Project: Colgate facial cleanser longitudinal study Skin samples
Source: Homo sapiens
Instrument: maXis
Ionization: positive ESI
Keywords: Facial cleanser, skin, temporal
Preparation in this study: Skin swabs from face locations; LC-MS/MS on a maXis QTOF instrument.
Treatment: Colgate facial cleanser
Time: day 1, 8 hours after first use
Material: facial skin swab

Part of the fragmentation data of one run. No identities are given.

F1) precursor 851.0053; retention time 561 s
strong (>30%): 807.968
medium (5-30%): 175.123 563.948 675.957 808.975 851.010
weak (<5%): 117.081 175.094 227.916 233.162 236.946 245.924 246.914 258.954 291.206 299.918 317.935 319.921 337.941 338.921 339.921 348.960 359.942 411.923 431.935 451.932 460.969 523.936 543.919 543.956 544.956 583.952 635.948 695.966 789.977 809.961

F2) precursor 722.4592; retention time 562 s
strong (>30%): 327.095 439.234 495.289 551.351 607.318 663.337 663.415 663.481 664.493
medium (5-30%): 117.091 157.120 252.060 327.015 328.023 383.067 383.160 384.162 439.109 439.176 495.157 496.196 496.295 551.199 551.261 551.277 552.230 552.355 607.231 607.371 607.427 608.431 663.286 664.281 664.320 664.383 665.328

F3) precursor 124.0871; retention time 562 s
strong (>30%): 124.085
weak (<5%): 108.063

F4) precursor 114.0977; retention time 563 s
strong (>30%): 97.061

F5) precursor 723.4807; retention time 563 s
strong (>30%): 439.197 495.261 551.317 663.442 664.444
medium (5-30%): 101.066 115.073 117.092 233.170 251.046 307.101 327.071 383.131 384.138 423.082 440.195 496.257 552.323 607.383 608.387 609.382 665.439
weak (<5%): 133.082 137.126 175.110 223.075 276.163 328.073 359.190 401.272 440.344 553.314 581.435 681.462 721.529 721.573

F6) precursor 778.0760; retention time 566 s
strong (>30%): 693.948 693.980 694.037 736.078
medium (5-30%): 101.066 101.099 131.104 157.123 176.138 223.939 231.827 237.947 245.946 251.144 253.128 288.034 297.958 317.970 357.829 430.023 449.965 450.019 521.999 541.985 561.886 561.959 562.016 693.758 693.852 693.887 695.046 696.082 735.942 736.179 737.108 738.159

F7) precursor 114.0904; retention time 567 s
strong (>30%): 114.086 114.104
medium (5-30%): 113.050

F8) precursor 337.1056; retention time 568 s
strong (>30%): 106.067 137.140 185.063 198.206 199.119 205.191 240.247 249.149 278.203 278.959 279.143 293.199 317.221 319.245 321.217 321.310 335.197 335.216 335.266
medium (5-30%): 177.156

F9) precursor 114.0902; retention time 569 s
strong (>30%): 114.086
medium (5-30%): 97.057
weak (<5%): 93.951

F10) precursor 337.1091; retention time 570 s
strong (>30%): 115.072 138.101 167.106 191.185 194.950 195.122 239.159 280.121 294.007 318.208 335.153 335.187 335.229
medium (5-30%): 277.175

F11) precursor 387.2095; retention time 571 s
strong (>30%): 137.097 163.077 167.053 385.282 387.213
medium (5-30%): 151.115 155.069 158.159 170.085 209.123 215.128 278.853 279.226 297.082 311.177 325.230 341.210 345.032 359.218 371.241 385.241

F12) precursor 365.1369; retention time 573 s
strong (>30%): 365.133
medium (5-30%): 87.048 123.082 179.108 181.085 181.103 195.130 205.100 223.253 307.194 309.156 322.040 347.178 349.235 363.084 363.178 363.214
weak (<5%): 131.078

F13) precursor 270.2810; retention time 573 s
strong (>30%): 123.123 156.135 230.144 252.133 252.177 252.233 253.173 254.108

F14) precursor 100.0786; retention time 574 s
strong (>30%): 100.076 100.087
medium (5-30%): 99.073

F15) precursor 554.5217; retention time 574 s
strong (>30%): 264.265 265.251 265.271 536.471 536.510 536.547 536.576 537.504
medium (5-30%): 111.081 142.949 156.120 161.103 169.074 224.096 239.256 250.258 252.256 252.287 264.209 267.015 268.267 282.285 282.308 297.228 313.219 370.910 506.187 506.504 511.263 511.294 518.509 536.367 536.400 537.408 538.501 538.542

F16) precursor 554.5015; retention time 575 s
strong (>30%): 252.267 264.259 264.295 518.478 536.487 536.562 537.485 537.574
medium (5-30%): 142.937 151.115 173.134 203.121 247.267 250.234 250.270 252.295 253.249 258.050 264.200 265.269 265.291 266.294 282.272 282.309 283.309 286.248 320.373 327.174 335.175 518.549 519.485 520.544 536.387 537.410 538.559 539.525

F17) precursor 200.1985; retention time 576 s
strong (>30%): 200.199
medium (5-30%): 93.062 101.063 141.091

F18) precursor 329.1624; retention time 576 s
strong (>30%): 98.985 117.053 137.049 141.086 147.088 157.083 168.101 171.004 179.098 201.112 215.166 217.048 233.196 241.213 243.174 253.174 263.870 267.258 269.245 273.163 275.183 291.170 295.152 309.206 327.149 327.212 327.272
medium (5-30%): 167.114 169.080 271.150 296.736 306.049 327.317

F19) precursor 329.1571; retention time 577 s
strong (>30%): 329.154
medium (5-30%): 98.059 131.070 135.080 137.057 155.105 179.114 189.124 221.079 243.122 253.103 253.182 265.131 265.200 269.139 271.229 275.206 283.158 283.243 293.214 294.156 299.251 310.227 310.315 327.168 327.246
weak (<5%): 197.118 223.133 252.132

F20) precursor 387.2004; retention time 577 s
strong (>30%): 89.059 139.078 153.124 165.089 167.108 185.151 227.144 233.032 252.165 255.121 263.119 264.169 294.232 310.203 327.166 341.170 351.239 367.205 369.184 369.298 385.171 385.246 385.286
medium (5-30%): 169.084

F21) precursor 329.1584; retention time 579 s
strong (>30%): 111.079 155.088 189.165 327.178 329.158
medium (5-30%): 95.087 97.065 112.085 153.087 175.155 176.156 183.061 183.146 184.076 213.131 218.127 251.173 251.233 259.222 263.237 264.244 268.162 268.188 269.140 273.184 291.218 292.200 327.207

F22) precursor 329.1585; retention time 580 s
strong (>30%): 329.161
medium (5-30%): 94.076 97.069 97.096 109.098 123.082 125.089 137.057 195.095 198.185 209.120 252.088 253.147 254.225 270.134 271.234 273.151 282.192 283.146 309.206 310.201 327.140 327.240 327.279 327.391
weak (<5%): 239.088 314.303

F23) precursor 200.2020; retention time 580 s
strong (>30%): 200.201
medium (5-30%): 183.096

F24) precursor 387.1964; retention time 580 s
strong (>30%): 387.198
medium (5-30%): 123.072 125.083 127.104 169.089 179.102 191.147 223.067 255.127 257.053 258.128 297.099 329.019 337.706 341.199 367.327 385.175 385.296

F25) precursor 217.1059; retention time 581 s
strong (>30%): 217.105
medium (5-30%): 173.034 203.137

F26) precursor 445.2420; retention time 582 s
strong (>30%): 445.241
medium (5-30%): 101.059 139.112 151.143 158.116 193.165 243.111 247.182 257.097 310.306 337.118 341.187 370.236 383.104 385.258 387.191 389.274 398.039 400.236 410.386 421.981 422.800 426.257 443.225 443.293 443.353
weak (<5%): 255.061 385.229

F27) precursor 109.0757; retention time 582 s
strong (>30%): 109.076 109.101
medium (5-30%): 108.078 109.196 109.531

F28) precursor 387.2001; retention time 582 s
strong (>30%): 385.257 385.293 387.202
medium (5-30%): 98.984 99.040 113.060 123.088 157.081 167.077 183.058 183.102 183.210 231.152 239.086 244.150 247.163 249.137 250.257 253.139 253.179 268.003 309.208 345.276 347.892 367.181 370.202 385.168

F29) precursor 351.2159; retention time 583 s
strong (>30%): 97.101 101.031 127.130 137.104 193.080 207.066 223.138 259.129 262.249 310.028 317.210 333.192 349.198 349.233
medium (5-30%): 273.080 279.151 287.156

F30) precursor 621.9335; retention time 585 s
strong (>30%): 101.064 131.035 157.126 195.047 229.937 241.152 244.861 245.976 267.946 270.904 274.868 289.970 290.979 292.886 310.000 311.111 329.220 329.852 331.966 333.246 333.943 335.292 362.255 382.183 391.989 455.919 457.884 489.202 513.142 539.900 539.956 540.019 540.048 560.264 574.261 619.452

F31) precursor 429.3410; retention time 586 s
strong (>30%): 165.090
medium (5-30%): 95.061 97.051 111.045 117.043 119.062 123.037 139.063 139.109 154.071 160.129 162.078 164.085 164.113 166.072 166.105 173.081 177.108 177.133 191.117 201.167 206.136 217.127 219.152 222.033 255.129 275.149 317.037 351.209 387.323 393.257 395.201 410.412 427.230 427.331 427.376

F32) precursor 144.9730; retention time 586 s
strong (>30%): 121.955
medium (5-30%): 86.052 103.945

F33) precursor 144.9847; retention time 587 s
strong (>30%): 121.965
medium (5-30%): 103.957 131.956

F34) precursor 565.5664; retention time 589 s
strong (>30%): 282.231 282.293 310.311 310.341 327.348
medium (5-30%): 86.097 151.071 155.062 225.080 235.110 239.258 241.221 266.283 271.299 282.336 283.287 293.100 298.275 299.288 299.338 300.351 309.295 309.335 311.259 311.315 311.337 312.321 327.306 377.252 507.495 532.537 549.318 550.531 550.605 563.364 563.485

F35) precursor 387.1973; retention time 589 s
strong (>30%): 95.080 99.049 109.061 137.063 155.118 170.022 182.095 199.059 209.012 223.175 228.099 255.025 255.159 276.081 295.195 328.995 353.136 373.204 385.133 385.171 385.202 385.273
medium (5-30%): 123.072 341.189 354.195 385.338

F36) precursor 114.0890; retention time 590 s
strong (>30%): 114.091
medium (5-30%): 97.064

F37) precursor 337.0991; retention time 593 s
strong (>30%): 337.101
medium (5-30%): 335.196
weak (<5%): 114.092 152.167 159.090 162.986 207.175 209.062 277.096 277.209 277.897 279.065 279.216 291.195 295.116 297.151 319.168 319.220 335.125 335.161 335.311

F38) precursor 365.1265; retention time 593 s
strong (>30%): 365.129
medium (5-30%): 177.079 215.895 305.163 305.217 321.159 329.059 329.144 349.153 363.262 363.321
weak (<5%): 180.870 193.082 243.098 265.161 291.151 363.144 363.195 363.224

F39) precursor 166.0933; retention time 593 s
strong (>30%): 166.095
medium (5-30%): 112.969 122.083 124.084 124.107 125.096 148.087 160.977
weak (<5%): 120.079 123.094 139.114

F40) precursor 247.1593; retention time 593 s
strong (>30%): 124.084 124.105 247.161
medium (5-30%): 108.055 110.100 124.061 125.065 148.087 165.131 187.019 189.148 206.153 207.109 208.100 211.072 219.920 230.133
